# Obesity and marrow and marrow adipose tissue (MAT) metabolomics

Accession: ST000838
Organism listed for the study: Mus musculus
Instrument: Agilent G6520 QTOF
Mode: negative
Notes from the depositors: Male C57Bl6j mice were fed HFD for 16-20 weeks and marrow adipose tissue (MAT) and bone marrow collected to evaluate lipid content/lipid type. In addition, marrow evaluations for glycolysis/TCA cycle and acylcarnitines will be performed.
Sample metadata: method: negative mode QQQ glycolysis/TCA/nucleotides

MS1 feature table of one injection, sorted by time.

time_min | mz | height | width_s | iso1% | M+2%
30.76 | 191.023 | 1.0e3 | 27 | - | -
30.76 | 195.037 | 9.5e2 | 31 | - | -
30.77 | 309.109 | 8.2e2 | 16 | - | -
30.77 | 329.928 | 7.7e2 | 21 | - | -
30.79 | 177.043 | 1.1e3 | 37 | - | -
30.79 | 445.231 | 7.6e2 | 5 | - | -
30.82 | 331.106 | 1.2e3 | 23 | - | -
30.84 | 505.283 | 9.9e2 | 52 | - | -
30.84 | 317.101 | 8.6e2 | 13 | - | -
30.85 | 389.130 | 1.2e3 | 17 | - | -
30.85 | 390.132 | 7.9e2 | 35 | - | -
30.87 | 513.298 | 1.3e3 | 80 | - | -
30.87 | 490.279 | 8.1e2 | 23 | - | -
30.89 | 198.958 | 1.3e3 | 9 | - | -
30.89 | 297.158 | 8.9e2 | 4 | - | -
30.90 | 288.071 | 1.4e3 | 105 | - | -
30.90 | 341.041 | 9.8e2 | 17 | - | -
30.90 | 504.284 | 7.8e2 | 6 | - | -
30.90 | 446.241 | 7.5e2 | 9 | - | -
30.92 | 433.296 | 1.1e3 | 9 | - | -
30.92 | 219.848 | 9.9e2 | 80 | - | -
30.92 | 415.182 | 7.6e2 | 93 | - | -
30.95 | 253.019 | 1.2e3 | 22 | - | -
30.95 | 407.284 | 1.1e3 | 43 | - | -
30.95 | 235.925 | 8.0e2 | 21 | - | -
30.97 | 530.313 | 9.2e2 | 16 | - | -
30.97 | 473.271 | 8.3e2 | 28 | - | -
30.99 | 270.938 | 8.3e2 | 18 | - | -
31.00 | 538.961 | 1.0e3 | 81 | - | -
31.00 | 727.365 | 8.4e2 | 118 | - | -
31.02 | 347.092 | 1.6e3 | 101 | - | -
31.04 | 488.277 | 1.3e3 | 23 | - | -
31.04 | 291.099 | 8.4e2 | 14 | - | -
31.05 | 505.278 | 7.6e2 | 14 | - | -
31.05 | 446.247 | 7.6e2 | 11 | - | -
31.07 | 445.242 | 8.5e2 | 11 | - | -
31.07 | 171.140 | 7.6e2 | 12 | - | -
31.09 | 442.872 | 9.0e2 | 58 | - | -
31.09 | 191.024 | 8.9e2 | 23 | - | -
31.10 | 365.036 | 7.5e2 | 48 | - | -
31.14 | 352.861 | 8.0e2 | 58 | - | -
31.15 | 402.998 | 1.1e3 | 9 | - | -
31.15 | 462.276 | 9.4e2 | 19 | - | -
31.19 | 329.929 | 8.5e2 | 16 | - | -
31.19 | 250.056 | 7.8e2 | 7 | - | -
31.20 | 276.054 | 1.2e3 | 110 | - | -
31.20 | 195.035 | 9.8e2 | 20 | - | -
31.20 | 462.273 | 9.6e2 | 32 | - | -
31.20 | 372.140 | 7.9e2 | 21 | - | -
31.20 | 253.221 | 7.5e2 | 66 | - | -
31.22 | 309.109 | 8.2e2 | 11 | - | -
31.22 | 350.868 | 7.8e2 | 22 | - | -
31.24 | 331.105 | 1.0e3 | 10 | - | -
31.25 | 430.978 | 1.2e3 | 35 | - | -
31.25 | 394.981 | 1.0e3 | 30 | - | -
31.25 | 195.038 | 9.9e2 | 27 | - | -
31.25 | 136.934 | 8.1e2 | 6 | - | -
31.27 | 316.067 | 1.4e3 | 153 | - | -
31.27 | 329.097 | 1.3e3 | 214 | - | -
31.27 | 473.274 | 9.5e2 | 9 | - | -
31.27 | 293.182 | 9.2e2 | 45 | - | -
31.29 | 177.044 | 1.1e3 | 18 | - | -
31.30 | 297.825 | 1.1e3 | 12 | - | -
31.30 | 586.349 | 7.5e2 | 62 | - | -
31.32 | 502.260 | 1.0e3 | 43 | - | -
31.32 | 235.926 | 8.4e2 | 33 | - | -
31.34 | 253.023 | 1.1e3 | 7 | - | -
31.35 | 517.279 | 1.0e3 | 15 | - | -
31.35 | 530.307 | 7.8e2 | 41 | - | -
31.37 | 193.058 | 7.6e2 | 10 | - | -
31.40 | 356.999 | 1.2e3 | 54 | - | -
31.40 | 325.184 | 9.9e2 | 6 | - | -
31.40 | 531.292 | 8.2e2 | 41 | - | -
31.42 | 263.059 | 9.6e2 | 22 | - | -
31.43 | 214.917 | 8.5e2 | 11 | - | -
31.45 | 270.901 | 1.1e3 | 20 | - | -
31.45 | 472.251 | 9.9e2 | 75 | - | -
31.45 | 502.268 | 8.7e2 | 18 | - | -
31.47 | 338.900 | 1.1e3 | 113 | - | -
31.48 | 331.105 | 1.2e3 | 6 | - | -
31.48 | 486.256 | 1.2e3 | 76 | - | -
31.48 | 276.934 | 9.2e2 | 12 | - | -
31.48 | 171.141 | 7.5e2 | 6 | - | -
31.50 | 199.808 | 1.1e3 | 124 | - | -
31.53 | 501.268 | 1.4e3 | 95 | - | -
31.53 | 403.001 | 1.3e3 | 71 | - | -
31.53 | 346.096 | 8.3e2 | 14 | - | -
31.53 | 280.989 | 8.0e2 | 12 | - | -
31.55 | 331.101 | 1.2e3 | 28 | - | -
31.55 | 212.931 | 1.1e3 | 14 | - | -
31.58 | 293.185 | 1.0e3 | 5 | - | -
31.58 | 180.993 | 9.7e2 | 101 | - | -
31.58 | 275.108 | 8.6e2 | 27 | - | -
31.58 | 285.104 | 7.6e2 | 22 | - | -
31.68 | 463.275 | 9.3e2 | 11 | - | -
31.68 | 697.350 | 8.0e2 | 18 | - | -
31.70 | 270.901 | 1.2e3 | 8 | - | -
31.70 | 462.268 | 9.4e2 | 10 | - | -
31.70 | 270.936 | 9.1e2 | 8 | - | -
31.70 | 394.980 | 8.3e2 | 63 | - | -
31.70 | 329.928 | 7.7e2 | 39 | - | -
31.72 | 444.244 | 1.0e3 | 29 | - | -
31.72 | 293.180 | 7.9e2 | 24 | - | -
31.73 | 445.234 | 8.0e2 | 22 | - | -
31.73 | 623.321 | 7.7e2 | 16 | - | -
31.75 | 250.981 | 1.1e3 | 10 | - | -
31.75 | 219.850 | 9.1e2 | 16 | - | -
31.75 | 317.096 | 8.6e2 | 81 | - | -
31.75 | 191.024 | 8.6e2 | 10 | - | -
31.77 | 341.036 | 1.4e3 | 137 | - | -
31.77 | 517.280 | 7.7e2 | 31 | - | -
31.80 | 177.042 | 1.1e3 | 76 | - | -
31.82 | 265.151 | 1.1e3 | 54 | - | -
31.82 | 285.102 | 8.9e2 | 17 | - | -
31.82 | 416.271 | 8.6e2 | 31 | - | -
31.82 | 227.202 | 8.2e2 | 9 | - | -
31.85 | 430.975 | 1.0e3 | 8 | - | -
31.85 | 297.826 | 9.2e2 | 20 | - | -
31.87 | 214.919 | 8.5e2 | 8 | - | -
31.90 | 284.272 | 1.2e3 | 33 | - | -
31.90 | 331.106 | 1.1e3 | 20 | - | -
31.90 | 156.947 | 7.7e2 | 59 | - | -
31.92 | 388.133 | 1.1e3 | 9 | - | -
31.93 | 250.983 | 1.5e3 | 80 | - | -
31.93 | 325.187 | 1.2e3 | 129 | - | -
31.93 | 263.058 | 9.1e2 | 21 | - | -
31.95 | 270.901 | 9.9e2 | 12 | - | -
31.95 | 241.220 | 8.0e2 | 35 | - | -
31.95 | 195.034 | 7.9e2 | 13 | - | -
31.97 | 193.057 | 8.4e2 | 46 | - | -
31.98 | 331.100 | 9.2e2 | 14 | - | -
31.98 | 329.925 | 7.6e2 | 12 | - | -
32.00 | 433.298 | 1.1e3 | 43 | - | -
32.00 | 281.251 | 9.9e2 | 111 | - | -
32.02 | 212.932 | 1.3e3 | 99 | - | -
32.02 | 326.028 | 1.2e3 | 11 | - | -
32.02 | 196.906 | 8.0e2 | 99 | - | -
32.03 | 276.935 | 1.1e3 | 42 | - | -
32.03 | 297.827 | 8.2e2 | 20 | - | -
32.05 | 195.036 | 8.8e2 | 45 | - | -
32.05 | 500.263 | 8.0e2 | 41 | - | -
32.05 | 434.976 | 7.8e2 | 16 | - | -
32.06 | 157.125 | 7.6e2 | 61 | - | -
32.08 | 250.043 | 1.0e3 | 7 | - | -
32.08 | 622.325 | 8.2e2 | 10 | - | -
32.13 | 502.262 | 8.1e2 | 20 | - | -
32.15 | 326.023 | 1.1e3 | 28 | - | -
32.15 | 389.127 | 8.0e2 | 21 | - | -
32.16 | 430.979 | 1.1e3 | 143 | - | -
32.20 | 270.900 | 1.3e3 | 13 | - | -
32.20 | 293.179 | 8.5e2 | 7 | - | -
32.23 | 331.105 | 1.3e3 | 8 | - | -
32.23 | 276.937 | 8.7e2 | 14 | - | -
32.23 | 329.929 | 7.7e2 | 31 | - | -
32.25 | 356.998 | 1.3e3 | 67 | - | -
32.25 | 488.285 | 1.2e3 | 10 | - | -
32.25 | 253.017 | 1.1e3 | 14 | - | -
32.25 | 263.056 | 8.5e2 | 7 | - | -
32.25 | 260.923 | 7.8e2 | 10 | - | -
32.28 | 176.898 | 8.6e2 | 12 | - | -
32.30 | 486.254 | 9.1e2 | 82 | - | -
32.31 | 255.826 | 1.3e3 | 49 | - | -
32.31 | 442.872 | 8.7e2 | 51 | - | -
32.33 | 463.271 | 1.2e3 | 50 | - | -
32.35 | 250.041 | 9.9e2 | 6 | - | -
32.35 | 291.103 | 8.6e2 | 10 | - | -
32.35 | 623.326 | 8.4e2 | 60 | - | -
32.38 | 135.896 | 9.3e2 | 22 | - | -
32.38 | 293.181 | 8.7e2 | 13 | - | -
32.40 | 488.278 | 1.2e3 | 10 | - | -
32.41 | 622.329 | 8.3e2 | 107 | - | -
32.41 | 171.140 | 7.7e2 | 16 | - | -
32.43 | 489.278 | 1.5e3 | 7 | - | -
32.43 | 270.903 | 1.3e3 | 22 | - | -
32.43 | 209.067 | 1.2e3 | 87 | - | -
32.43 | 390.129 | 7.7e2 | 24 | - | -
32.45 | 348.881 | 8.1e2 | 7 | - | -
32.45 | 368.889 | 7.9e2 | 39 | - | -
32.46 | 191.022 | 9.9e2 | 88 | - | -
32.46 | 180.992 | 9.2e2 | 80 | - | -
32.46 | 419.217 | 7.5e2 | 26 | - | -
32.48 | 309.103 | 1.0e3 | 30 | - | -
32.48 | 444.244 | 8.6e2 | 48 | - | -
32.50 | 288.068 | 9.8e2 | 26 | - | -
32.50 | 365.031 | 7.7e2 | 20 | - | -
32.51 | 284.270 | 1.3e3 | 34 | - | -
32.51 | 219.847 | 8.7e2 | 6 | - | -
32.53 | 489.283 | 1.4e3 | 70 | - | -
32.53 | 276.935 | 1.2e3 | 62 | - | -
32.53 | 394.978 | 8.0e2 | 40 | - | -
32.55 | 280.986 | 1.1e3 | 96 | - | -
32.55 | 389.120 | 1.1e3 | 29 | - | -
32.55 | 297.031 | 9.4e2 | 70 | - | -
32.56 | 294.893 | 1.0e3 | 128 | - | -
32.56 | 260.923 | 9.0e2 | 28 | - | -
32.56 | 635.360 | 8.7e2 | 117 | - | -
32.56 | 433.297 | 8.4e2 | 76 | - | -
32.58 | 153.870 | 9.0e2 | 48 | - | -
32.58 | 352.861 | 8.1e2 | 47 | - | -
32.58 | 293.182 | 7.8e2 | 33 | - | -
32.58 | 517.285 | 7.8e2 | 35 | - | -
32.60 | 250.040 | 1.2e3 | 16 | - | -
32.61 | 284.271 | 1.5e3 | 72 | - | -
32.61 | 338.903 | 8.2e2 | 10 | - | -
32.61 | 389.125 | 8.2e2 | 55 | - | -
32.61 | 473.268 | 7.7e2 | 66 | - | -
32.61 | 219.849 | 7.7e2 | 21 | - | -
32.63 | 472.250 | 8.7e2 | 12 | - | -
32.65 | 250.986 | 1.3e3 | 42 | - | -
32.65 | 331.100 | 9.3e2 | 41 | - | -
32.65 | 297.033 | 8.4e2 | 12 | - | -
32.65 | 195.910 | 8.0e2 | 16 | - | -
32.66 | 253.021 | 1.2e3 | 23 | - | -
32.66 | 285.105 | 9.7e2 | 11 | - | -
32.66 | 331.105 | 9.3e2 | 12 | - | -
32.66 | 241.219 | 8.0e2 | 56 | - | -
32.68 | 276.936 | 1.1e3 | 9 | - | -
32.69 | 311.171 | 1.4e3 | 73 | - | -
32.69 | 177.046 | 8.7e2 | 6 | - | -
32.71 | 275.113 | 8.8e2 | 7 | - | -
32.73 | 472.250 | 8.4e2 | 28 | - | -
32.78 | 288.071 | 1.1e3 | 53 | - | -
32.79 | 265.152 | 1.0e3 | 49 | - | -
32.79 | 622.324 | 9.8e2 | 36 | - | -
32.79 | 195.039 | 9.4e2 | 10 | - | -
32.79 | 304.065 | 9.1e2 | 18 | - | -
32.81 | 337.902 | 1.3e3 | 64 | - | -
32.81 | 281.251 | 1.2e3 | 50 | - | -
32.81 | 257.825 | 8.5e2 | 9 | - | -
32.83 | 325.184 | 1.0e3 | 10 | - | -
32.84 | 338.900 | 1.1e3 | 36 | - | -
32.84 | 513.303 | 1.0e3 | 7 | - | -
32.84 | 297.155 | 8.4e2 | 16 | - | -
32.86 | 270.904 | 1.2e3 | 9 | - | -
32.86 | 444.247 | 7.8e2 | 44 | - | -
32.89 | 289.913 | 1.6e3 | 19 | - | -
32.89 | 513.296 | 8.1e2 | 40 | - | -
32.91 | 341.039 | 1.1e3 | 10 | - | -
32.91 | 177.043 | 9.8e2 | 32 | - | -
32.91 | 263.059 | 9.5e2 | 52 | - | -
32.91 | 285.102 | 8.8e2 | 14 | - | -
32.93 | 372.137 | 7.6e2 | 11 | - | -
32.94 | 488.282 | 1.1e3 | 31 | - | -
32.94 | 430.981 | 8.4e2 | 7 | - | -
32.96 | 501.270 | 1.2e3 | 54 | - | -
32.96 | 403.001 | 1.1e3 | 83 | - | -
32.96 | 309.106 | 8.0e2 | 95 | - | -
32.96 | 463.268 | 7.9e2 | 6 | - | -
32.96 | 517.278 | 7.7e2 | 9 | - | -
32.98 | 501.265 | 1.0e3 | 20 | - | -
32.98 | 622.328 | 8.8e2 | 20 | - | -
32.99 | 356.999 | 1.6e3 | 61 | - | -
32.99 | 297.031 | 8.9e2 | 13 | - | -
32.99 | 502.256 | 7.8e2 | 6 | - | -
33.03 | 270.899 | 9.1e2 | 14 | - | -
33.03 | 527.279 | 8.1e2 | 37 | - | -
33.08 | 326.025 | 1.1e3 | 22 | - | -
33.08 | 255.824 | 1.0e3 | 13 | - | -
33.09 | 502.261 | 7.5e2 | 24 | - | -
33.11 | 275.108 | 1.0e3 | 80 | - | -
33.11 | 260.922 | 8.5e2 | 23 | - | -
33.11 | 128.036 | 8.2e2 | 32 | - | -
33.13 | 326.028 | 9.2e2 | 8 | - | -
33.14 | 444.984 | 8.1e2 | 21 | - | -
33.16 | 263.064 | 9.6e2 | 8 | - | -
33.18 | 289.915 | 1.4e3 | 8 | - | -
33.18 | 255.828 | 8.6e2 | 11 | - | -
33.21 | 330.978 | 1.4e3 | 17 | - | -
33.21 | 157.125 | 7.7e2 | 58 | - | -
33.23 | 331.101 | 9.6e2 | 33 | - | -
33.23 | 214.917 | 8.4e2 | 22 | - | -
33.24 | 489.277 | 1.3e3 | 9 | - | -
33.24 | 250.983 | 1.3e3 | 18 | - | -
33.24 | 297.030 | 9.4e2 | 9 | - | -
33.26 | 330.981 | 1.6e3 | 23 | - | -
33.28 | 515.279 | 7.7e2 | 6 | - | -
33.31 | 293.182 | 8.8e2 | 58 | - | -
33.33 | 195.908 | 1.1e3 | 101 | - | -
33.33 | 444.980 | 8.8e2 | 70 | - | -
33.33 | 171.140 | 8.3e2 | 96 | - | -
33.34 | 255.825 | 1.1e3 | 18 | - | -
33.34 | 195.035 | 9.5e2 | 63 | - | -
33.36 | 230.989 | 1.3e3 | 160 | - | -
33.36 | 265.150 | 9.7e2 | 92 | - | -
33.36 | 529.289 | 8.2e2 | 18 | - | -
33.36 | 350.865 | 8.0e2 | 64 | - | -
33.37 | 365.034 | 8.3e2 | 28 | - | -
33.39 | 136.934 | 7.5e2 | 8 | - | -
33.41 | 250.985 | 1.0e3 | 16 | - | -
33.41 | 335.910 | 9.3e2 | 6 | - | -
33.41 | 297.031 | 7.5e2 | 10 | - | -
33.42 | 128.035 | 9.9e2 | 74 | - | -
33.42 | 193.057 | 9.3e2 | 91 | - | -
33.47 | 263.057 | 9.6e2 | 12 | - | -
33.47 | 285.104 | 8.4e2 | 7 | - | -
33.47 | 328.022 | 8.3e2 | 28 | - | -
33.47 | 444.240 | 8.0e2 | 19 | - | -
33.51 | 389.122 | 8.8e2 | 9 | - | -
33.51 | 515.281 | 8.3e2 | 6 | - | -
33.52 | 311.172 | 1.5e3 | 29 | - | -
33.52 | 297.035 | 8.2e2 | 22 | - | -
33.56 | 293.896 | 8.2e2 | 8 | - | -
33.57 | 388.134 | 8.8e2 | 14 | - | -
33.61 | 270.901 | 1.2e3 | 27 | - | -
33.61 | 294.893 | 8.5e2 | 19 | - | -
33.62 | 463.272 | 1.1e3 | 43 | - | -
33.62 | 255.826 | 1.0e3 | 58 | - | -
33.62 | 304.066 | 9.6e2 | 74 | - | -
33.62 | 281.251 | 8.9e2 | 30 | - | -
33.64 | 280.988 | 9.4e2 | 54 | - | -
33.64 | 331.105 | 7.9e2 | 21 | - | -
33.66 | 227.204 | 1.3e3 | 78 | - | -
33.66 | 275.109 | 1.0e3 | 20 | - | -
33.66 | 341.036 | 9.8e2 | 8 | - | -
33.66 | 196.905 | 8.2e2 | 46 | - | -
33.66 | 253.220 | 7.7e2 | 10 | - | -
33.67 | 335.908 | 1.2e3 | 34 | - | -
33.69 | 529.294 | 8.9e2 | 72 | - | -
33.71 | 356.999 | 1.2e3 | 67 | - | -
33.71 | 270.899 | 9.7e2 | 4 | - | -
33.74 | 263.060 | 8.5e2 | 13 | - | -
33.76 | 284.271 | 1.7e3 | 32 | - | -
33.79 | 290.911 | 1.4e3 | 29 | - | -
33.82 | 472.255 | 8.8e2 | 14 | - | -
33.84 | 259.927 | 9.7e2 | 10 | - | -
33.84 | 241.220 | 9.0e2 | 28 | - | -
33.86 | 230.989 | 1.2e3 | 15 | - | -
33.87 | 311.176 | 1.1e3 | 15 | - | -
33.87 | 193.055 | 9.4e2 | 15 | - | -
33.87 | 153.871 | 8.4e2 | 54 | - | -
33.87 | 235.922 | 7.9e2 | 10 | - | -
33.89 | 227.207 | 9.0e2 | 9 | - | -
33.91 | 270.904 | 1.1e3 | 7 | - | -
33.91 | 486.261 | 9.0e2 | 14 | - | -
33.91 | 291.102 | 8.6e2 | 17 | - | -
33.91 | 365.034 | 7.7e2 | 23 | - | -
33.92 | 293.896 | 8.5e2 | 8 | - | -
33.94 | 488.276 | 7.8e2 | 15 | - | -
33.96 | 250.043 | 9.7e2 | 9 | - | -
33.96 | 470.260 | 9.5e2 | 7 | - | -
33.96 | 260.922 | 7.5e2 | 6 | - | -
33.99 | 233.062 | 9.1e2 | 9 | - | -
34.00 | 180.995 | 1.0e3 | 13 | - | -
34.00 | 297.031 | 9.4e2 | 21 | - | -
34.00 | 177.039 | 8.6e2 | 6 | - | -
34.00 | 350.863 | 7.7e2 | 44 | - | -
34.02 | 472.249 | 7.7e2 | 11 | - | -
34.04 | 230.989 | 9.6e2 | 26 | - | -
34.04 | 394.979 | 8.2e2 | 18 | - | -
34.04 | 241.221 | 7.7e2 | 11 | - | -
34.07 | 335.907 | 1.1e3 | 32 | - | -
34.10 | 253.021 | 1.2e3 | 32 | - | -
34.10 | 486.253 | 9.0e2 | 43 | - | -
34.10 | 389.124 | 8.7e2 | 36 | - | -
34.10 | 331.103 | 8.6e2 | 10 | - | -
34.10 | 442.871 | 7.7e2 | 42 | - | -
34.12 | 257.823 | 7.5e2 | 46 | - | -
34.14 | 388.136 | 1.0e3 | 39 | - | -
34.14 | 488.283 | 8.5e2 | 16 | - | -
34.17 | 195.036 | 8.3e2 | 12 | - | -
34.19 | 275.109 | 1.0e3 | 27 | - | -
34.20 | 330.980 | 1.5e3 | 61 | - | -
34.20 | 586.351 | 1.1e3 | 101 | - | -
34.22 | 311.171 | 1.2e3 | 41 | - | -
34.25 | 276.054 | 1.2e3 | 71 | - | -
34.25 | 331.100 | 9.0e2 | 13 | - | -
34.27 | 430.977 | 8.4e2 | 33 | - | -
34.29 | 276.052 | 1.1e3 | 11 | - | -
34.30 | 515.289 | 9.3e2 | 13 | - | -
34.30 | 260.921 | 8.2e2 | 20 | - | -
34.37 | 263.058 | 1.0e3 | 58 | - | -
34.40 | 515.284 | 8.2e2 | 53 | - | -
34.44 | 195.037 | 9.1e2 | 18 | - | -
34.45 | 356.996 | 1.4e3 | 7 | - | -
34.45 | 270.903 | 9.2e2 | 10 | - | -
34.47 | 529.292 | 9.5e2 | 26 | - | -
34.47 | 280.987 | 9.0e2 | 37 | - | -
34.49 | 330.974 | 1.1e3 | 8 | - | -
34.50 | 263.062 | 9.8e2 | 9 | - | -
34.50 | 289.095 | 8.2e2 | 14 | - | -
34.52 | 128.035 | 1.2e3 | 36 | - | -
34.54 | 329.092 | 1.0e3 | 11 | - | -
34.54 | 196.905 | 8.3e2 | 7 | - | -
34.54 | 304.069 | 8.0e2 | 7 | - | -
34.57 | 472.252 | 7.6e2 | 24 | - | -
34.60 | 502.256 | 8.0e2 | 8 | - | -
34.67 | 317.094 | 8.3e2 | 24 | - | -
34.75 | 311.914 | 1.2e3 | 8 | - | -
34.75 | 370.871 | 1.1e3 | 24 | - | -
34.75 | 253.017 | 9.5e2 | 6 | - | -
34.77 | 241.221 | 8.6e2 | 13 | - | -
34.85 | 488.274 | 8.2e2 | 17 | - | -
34.87 | 233.062 | 8.1e2 | 10 | - | -
34.88 | 276.934 | 8.6e2 | 12 | - | -
34.92 | 196.905 | 7.5e2 | 20 | - | -
